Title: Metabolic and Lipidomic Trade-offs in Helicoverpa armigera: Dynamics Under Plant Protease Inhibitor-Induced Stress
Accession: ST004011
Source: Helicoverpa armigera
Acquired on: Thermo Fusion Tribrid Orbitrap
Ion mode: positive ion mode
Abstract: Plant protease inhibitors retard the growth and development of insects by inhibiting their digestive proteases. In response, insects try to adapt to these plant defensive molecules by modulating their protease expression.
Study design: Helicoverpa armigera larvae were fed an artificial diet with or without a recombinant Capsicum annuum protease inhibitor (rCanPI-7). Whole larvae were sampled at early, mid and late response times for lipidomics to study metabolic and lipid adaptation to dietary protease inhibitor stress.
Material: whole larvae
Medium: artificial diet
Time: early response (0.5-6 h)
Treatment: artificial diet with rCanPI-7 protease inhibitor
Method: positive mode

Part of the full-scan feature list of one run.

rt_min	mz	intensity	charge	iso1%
3.27	1042.178	1.9e5	2	193
3.27	1021.617	1.9e5	-	-
3.27	1052.639	1.6e5	2	130
3.30	523.331	1.1e6	-	-
3.30	975.635	9.3e5	1	58
3.30	1044.656	6.6e5	2	132
3.30	997.617	3.9e5	1	36
3.30	344.313	3.5e5	-	-
3.30	830.549	3.5e5	-	-
3.30	606.305	3.0e5	-	-
3.30	1089.639	1.8e5	2	101
3.30	476.273	1.5e5	-	-
3.30	280.653	1.1e5	-	-
3.33	525.912	4.1e5	-	-
3.33	522.300	3.9e5	-	-
3.33	518.829	3.8e5	-	-
3.33	480.322	3.0e5	-	-
3.33	828.534	2.3e5	1	56
3.33	783.983	1.9e5	-	-
3.33	1042.148	1.8e5	2	107
3.33	1039.602	1.0e5	-	-
3.36	522.310	4.9e5	-	-
3.36	1024.134	2.6e5	-	-
3.36	1035.124	2.6e5	1	40
3.36	1033.662	2.1e5	-	-
3.36	1031.648	2.1e5	2	80
3.36	499.346	1.8e5	-	-
3.36	1042.607	1.7e5	-	-
3.36	644.491	1.6e5	-	-
3.36	780.975	1.5e5	-	-
3.36	357.347	1.0e5	-	-
3.39	312.324	4.4e5	1	27
3.39	353.350	2.9e5	-	-
3.39	1046.115	2.6e5	2	167
3.39	512.411	2.4e5	-	-
3.39	933.588	1.6e5	-	-
3.39	1011.124	1.4e5	-	-
3.39	1003.111	1.1e5	-	-
3.39	1044.146	1.1e5	-	-
3.42	1045.615	7.4e5	1	58
3.42	1055.647	5.6e5	1	80
3.42	293.245	4.0e5	1	24
3.42	981.585	3.2e5	1	47
3.42	547.343	2.8e5	-	-
3.42	468.387	2.4e5	-	-
3.42	784.485	2.1e5	-	-
3.42	522.415	1.8e5	-	-
3.42	478.328	1.3e5	-	-
3.42	656.469	1.3e5	-	-
3.42	1090.645	8.6e4	-	-
3.45	844.599	2.6e5	1	49
3.45	346.329	2.2e5	1	26
3.45	358.329	1.7e5	-	-
3.45	1035.627	1.4e5	-	-
3.45	828.968	1.4e5	2	61
3.45	791.965	1.0e5	-	-
3.45	1003.568	8.8e4	-	-
3.45	674.291	7.4e4	-	-
3.45	1113.602	5.6e4	-	-
3.48	794.974	2.7e5	2	89
3.48	870.614	1.5e5	-	-
3.48	522.303	1.4e5	-	-
3.48	586.239	8.9e4	-	-
3.48	388.340	8.2e4	-	-
3.51	344.350	2.3e5	1	35
3.51	347.196	9.1e4	-	-
3.51	448.336	6.2e4	-	-
3.54	444.366	9.2e5	1	26
3.54	1011.625	1.2e5	-	-
3.54	602.293	1.2e5	-	-
3.54	425.364	6.9e4	-	-
3.54	353.277	4.5e4	-	-
3.57	331.222	7.4e5	1	25
3.57	954.647	5.1e5	1	64
3.57	910.635	2.3e5	1	44
3.57	455.283	1.5e5	-	-
3.57	449.275	1.4e5	1	30
3.57	786.474	1.2e5	-	-
3.57	354.298	1.1e5	-	-
3.57	337.271	5.4e4	-	-
3.60	524.268	4.8e5	-	-
3.60	1002.598	1.8e5	-	-
3.60	917.581	1.3e5	1	78
3.60	381.167	1.2e5	-	-
3.60	748.296	9.8e4	-	-
3.60	826.518	9.7e4	1	70
3.60	564.328	7.9e4	-	-
3.60	394.293	7.1e4	-	-
3.60	343.374	6.6e4	-	-
3.60	932.665	6.5e4	-	-
3.63	980.616	2.3e5	1	57
3.63	1026.123	7.9e4	-	-
3.63	1037.114	7.7e4	2	127
3.63	912.599	7.7e4	-	-
3.63	815.503	7.6e4	-	-
3.63	485.258	7.1e4	-	-
3.63	506.326	7.0e4	-	-
3.63	1097.605	6.9e4	-	-
3.63	522.419	5.9e4	-	-
3.63	1091.695	4.8e4	-	-
3.63	895.600	4.7e4	-	-
3.66	991.548	7.3e5	1	66
3.66	351.178	5.3e5	1	24
3.66	1047.146	4.3e5	2	130
3.66	986.593	3.7e5	1	74
3.66	462.295	3.4e5	1	19
3.66	964.586	3.0e5	1	62
3.66	1044.587	2.9e5	1	33
3.66	592.257	2.1e5	-	-
3.66	890.617	1.6e5	1	48
3.66	573.387	1.6e5	1	45
3.66	1069.713	1.3e5	1	56
3.66	333.167	8.8e4	-	-
3.66	850.516	8.7e4	-	-
3.66	251.045	8.2e4	-	-
3.66	1031.696	8.1e4	-	-
3.66	564.257	7.6e4	-	-
3.66	335.183	6.9e4	-	-
3.66	522.428	6.8e4	-	-
3.66	742.278	6.4e4	-	-
3.66	995.635	6.1e4	-	-
3.66	628.295	5.4e4	-	-
3.69	640.392	4.3e5	1	44
3.69	1007.522	4.3e5	1	52
3.69	516.329	3.6e5	1	35
3.69	467.276	3.2e5	1	37
3.69	400.376	3.1e5	1	28
3.69	1032.650	1.5e5	1	52
3.69	1054.629	1.4e5	-	-
3.69	456.402	1.3e5	-	-
3.69	1003.603	1.1e5	1	44
3.69	543.339	9.5e4	-	-
3.69	1029.116	9.1e4	-	-
3.69	681.311	7.5e4	-	-
3.69	504.294	7.0e4	-	-
3.69	469.391	6.6e4	-	-
3.69	474.399	6.4e4	-	-
3.69	252.048	5.4e4	-	-
3.69	528.330	5.0e4	-	-
3.69	322.293	4.7e4	-	-
3.72	570.349	5.1e5	1	34
3.72	354.334	3.0e5	-	-
3.72	480.329	1.3e5	-	-
3.72	319.188	7.5e4	-	-
3.75	330.298	2.4e5	1	25
3.75	525.272	1.0e5	-	-
3.75	660.243	9.1e4	-	-
3.75	291.230	8.4e4	-	-
3.75	311.292	7.3e4	-	-
3.75	385.151	5.4e4	-	-
3.75	534.340	5.2e4	-	-
3.75	423.272	4.8e4	-	-
3.78	424.360	1.8e5	-	-
3.78	593.259	5.2e4	-	-
3.81	842.583	6.0e5	1	50
3.81	690.453	1.7e5	-	-
3.81	864.565	1.2e5	1	49
3.81	372.345	1.0e5	-	-
3.81	1016.614	1.0e5	1	55
3.81	994.633	7.8e4	-	-
3.81	525.913	4.9e4	-	-
3.84	324.288	1.2e6	1	22
3.84	532.334	6.1e5	1	33
3.84	346.269	2.6e5	1	20
3.84	527.346	1.7e5	1	26
3.84	531.331	1.3e5	-	-
3.84	695.409	1.2e5	1	49
3.84	380.335	9.7e4	-	-
3.84	830.583	8.1e4	1	48
3.84	299.256	7.4e4	-	-
3.87	452.371	1.6e5	1	30
3.87	363.308	1.3e5	-	-
3.87	343.220	1.3e5	-	-
3.87	506.417	6.4e4	-	-
3.87	411.207	5.8e4	-	-
3.87	320.285	5.6e4	-	-
3.87	816.282	5.4e4	-	-
3.87	548.307	5.1e4	-	-
3.90	432.402	6.2e4	-	-
3.93	583.321	4.8e4	-	-
3.93	479.194	4.6e4	-	-
3.96	480.334	4.9e5	1	35
3.96	319.282	2.6e5	-	-
3.98	370.402	4.7e4	-	-
4.01	536.376	1.4e5	1	37
4.01	368.386	1.0e5	1	27
4.01	336.309	6.5e4	-	-
4.05	414.355	7.4e5	1	27
4.05	526.407	5.0e5	1	35
4.05	530.327	3.8e5	-	-
4.05	992.552	3.2e5	-	-
4.05	658.506	1.9e5	1	40
4.05	541.331	1.4e5	1	28
4.05	492.366	7.4e4	1	39
4.05	674.435	5.9e4	1	47
4.05	357.298	5.4e4	-	-
4.08	614.480	2.8e5	1	31
4.08	336.324	1.9e5	1	19
4.08	1009.528	7.2e4	1	31
4.08	860.596	5.9e4	1	65
4.11	376.316	2.2e5	1	26
4.11	554.401	5.0e4	1	32
4.14	472.272	1.2e5	1	41
4.17	570.454	3.3e5	1	33
4.20	309.201	8.5e4	-	-
4.23	536.367	2.0e5	1	30
4.23	468.306	7.9e4	1	27
4.23	578.475	7.2e4	1	38
4.26	461.284	9.7e4	-	-
4.26	561.330	7.4e4	1	44
4.26	383.313	6.2e4	-	-
4.26	446.418	5.7e4	1	29
4.29	526.428	3.8e5	1	31
4.29	532.352	3.2e5	1	32
4.29	374.301	2.4e5	1	29
4.29	518.336	4.9e4	-	-
4.32	352.319	5.0e5	1	21
4.32	393.238	2.9e5	-	-
4.32	424.373	2.2e5	1	27
4.32	439.234	1.7e5	1	21
4.32	295.261	6.9e4	-	-
4.32	505.253	6.7e4	1	29
4.32	701.456	5.7e4	1	50
4.32	494.321	4.5e4	-	-
4.35	263.235	2.0e5	1	19
4.35	337.271	1.8e5	1	22
4.35	507.222	1.5e5	1	26
4.35	464.311	1.1e5	1	34
4.35	732.543	7.9e4	1	45
4.35	731.540	7.3e4	-	-
4.35	575.208	5.5e4	-	-
4.35	696.501	4.7e4	1	48
4.38	482.402	4.2e5	1	32
4.38	355.282	2.5e5	1	21
4.38	359.354	5.9e4	-	-
4.41	380.347	4.6e5	1	23
4.41	359.356	7.7e4	-	-
4.41	303.266	6.2e4	-	-
4.41	401.338	5.7e4	-	-
4.41	466.326	5.4e4	-	-
4.41	864.626	5.4e4	1	59
4.41	321.277	5.0e4	-	-
4.41	298.272	4.8e4	-	-
4.41	417.259	4.6e4	-	-
4.41	502.371	4.6e4	-	-
4.44	438.376	3.5e5	1	28
4.44	358.355	2.3e5	1	29
4.44	358.379	2.1e5	1	9
4.44	344.314	1.3e5	1	26
4.44	483.341	8.5e4	1	38
4.44	437.339	7.2e4	1	36
4.44	466.371	6.3e4	-	-
4.44	495.341	6.2e4	-	-
4.44	383.328	5.8e4	-	-
4.44	358.345	5.6e4	-	-
4.44	455.350	5.1e4	1	39
4.44	490.386	4.6e4	-	-
4.44	359.382	4.4e4	-	-
4.47	408.290	3.6e5	1	27
4.47	623.345	1.4e5	1	32
4.47	366.295	9.6e4	1	29
4.50	498.412	1.2e5	-	-
4.53	861.544	1.8e5	1	63
4.53	394.241	7.1e4	-	-
4.53	430.272	5.3e4	-	-
4.56	394.350	1.9e5	1	24
4.56	377.324	1.1e5	-	-
4.59	767.409	7.1e4	1	44
4.59	599.376	4.6e4	-	-
4.62	751.435	3.3e5	1	47
4.62	746.479	3.2e5	1	43
4.62	372.308	8.9e4	-	-
4.62	511.314	5.7e4	1	38
4.65	333.238	6.0e5	1	25
4.65	481.362	3.0e5	1	34
4.65	445.251	1.3e5	1	28
4.65	510.279	1.1e5	-	-
4.65	846.545	9.9e4	1	53
4.65	441.369	6.0e4	-	-
4.65	395.313	5.3e4	-	-
4.65	243.209	4.8e4	-	-
4.68	293.245	1.1e6	1	20
4.68	427.300	2.5e5	1	25
4.68	261.219	1.8e5	1	21
4.68	423.359	1.7e5	1	36
4.68	356.314	1.3e5	1	16
4.68	575.256	1.3e5	1	32
4.68	986.593	9.1e4	1	49
4.68	852.531	8.0e4	-	-
4.68	350.324	5.9e4	-	-
4.68	312.360	5.0e4	-	-
4.68	417.295	5.0e4	-	-
4.68	334.301	4.7e4	-	-
4.71	328.282	2.8e5	1	16
4.71	425.296	1.7e5	1	27
4.71	834.521	1.5e5	-	-
4.71	349.212	1.2e5	1	17
4.71	328.355	1.1e5	1	30
4.71	836.537	1.1e5	1	70
4.74	300.288	6.2e5	1	17
4.74	677.398	1.8e5	1	35
4.74	287.220	1.4e5	-	-
4.74	322.269	7.1e4	-	-
4.74	1082.604	6.1e4	-	-
4.74	1082.938	5.1e4	-	-
4.77	355.366	2.1e5	1	25
4.77	655.417	1.1e5	1	44
4.77	315.239	7.0e4	-	-
4.77	594.360	6.4e4	1	37
4.77	370.402	6.3e4	1	40
4.77	524.388	4.6e4	-	-
4.80	360.308	9.9e5	1	23
4.80	301.235	8.3e5	1	17
4.80	332.277	8.0e5	1	20
4.80	241.178	4.7e5	1	14
4.80	346.293	1.6e5	1	17
4.80	811.527	1.4e5	-	-
4.80	821.513	1.3e5	1	61
4.83	353.206	8.4e5	1	20
4.83	651.477	3.1e5	1	39
4.83	359.288	1.7e5	1	21
4.83	315.260	6.8e4	-	-
4.86	1163.694	1.3e5	1	74
4.89	973.528	3.9e5	1	54
4.92	682.359	7.4e5	1	41
4.92	681.339	4.0e5	1	41
4.92	968.572	2.3e5	1	59
4.92	675.258	2.1e5	1	44
4.92	628.496	1.8e5	1	39
4.92	430.386	1.5e5	1	29
4.92	668.344	1.2e5	1	37
4.92	794.528	4.8e4	-	-
4.95	701.469	5.8e5	1	43
4.95	702.490	4.7e5	1	42
4.95	834.521	2.3e5	1	46
4.95	674.493	9.9e4	-	-
4.95	688.474	8.6e4	1	50
4.95	815.388	6.0e4	-	-
4.95	700.310	5.2e4	-	-
4.95	795.258	5.1e4	-	-
4.98	747.401	8.7e5	1	44
4.98	812.539	8.7e5	1	45
4.98	814.555	6.4e5	1	51
4.98	657.432	5.3e5	1	34
4.98	727.270	3.6e5	1	39
4.98	830.550	3.3e5	1	48
4.98	836.537	2.2e5	1	47
4.98	575.256	1.1e5	1	35
4.98	545.308	9.5e4	1	30
4.98	852.532	9.3e4	1	57
4.98	537.330	7.6e4	-	-
4.98	770.493	6.8e4	1	40
4.98	694.485	6.5e4	-	-
4.98	648.449	6.4e4	-	-
4.98	427.387	6.3e4	-	-
4.98	763.375	6.0e4	-	-
4.98	380.347	5.8e4	-	-
4.98	653.433	5.6e4	-	-
4.98	834.610	5.2e4	-	-
4.98	768.477	5.0e4	-	-
4.98	715.485	5.0e4	-	-
5.01	656.469	3.2e5	1	43
5.01	505.324	2.6e5	-	-
5.01	413.335	2.5e5	1	27
5.01	631.414	1.6e5	1	40
5.01	721.532	1.5e5	1	53
5.01	445.251	1.3e5	1	32
5.01	1083.725	1.1e5	1	87
5.01	311.183	1.0e5	-	-
5.01	743.515	9.6e4	1	47
5.01	435.316	8.5e4	-	-
5.01	670.485	5.8e4	1	46
5.01	566.885	5.8e4	-	-
5.01	356.907	5.6e4	-	-
5.01	488.297	5.2e4	-	-
5.01	278.891	5.2e4	-	-
5.04	387.308	1.1e6	1	26
5.04	422.345	5.9e5	1	28
5.04	443.274	4.6e5	1	25
5.04	405.318	3.4e5	-	-
5.04	288.920	3.3e5	-	-
5.04	495.287	3.0e5	1	26
5.04	584.470	2.2e5	1	31
5.04	450.352	2.2e5	1	27
5.04	256.262	2.1e5	-	-
5.04	544.334	2.0e5	1	28
5.04	828.534	1.9e5	1	46
5.04	642.491	1.6e5	1	41
5.04	638.459	1.6e5	1	37
5.04	589.443	1.3e5	1	46
5.04	626.459	1.0e5	-	-
5.04	424.894	8.5e4	-	-
5.04	669.428	7.3e4	-	-
5.04	688.517	7.0e4	-	-
5.04	698.516	6.3e4	1	43
5.04	317.204	4.8e4	-	-
5.04	1063.595	4.4e4	-	-
5.07	572.365	3.8e5	1	35
5.07	810.523	3.3e5	-	-
5.07	380.313	2.9e5	1	21
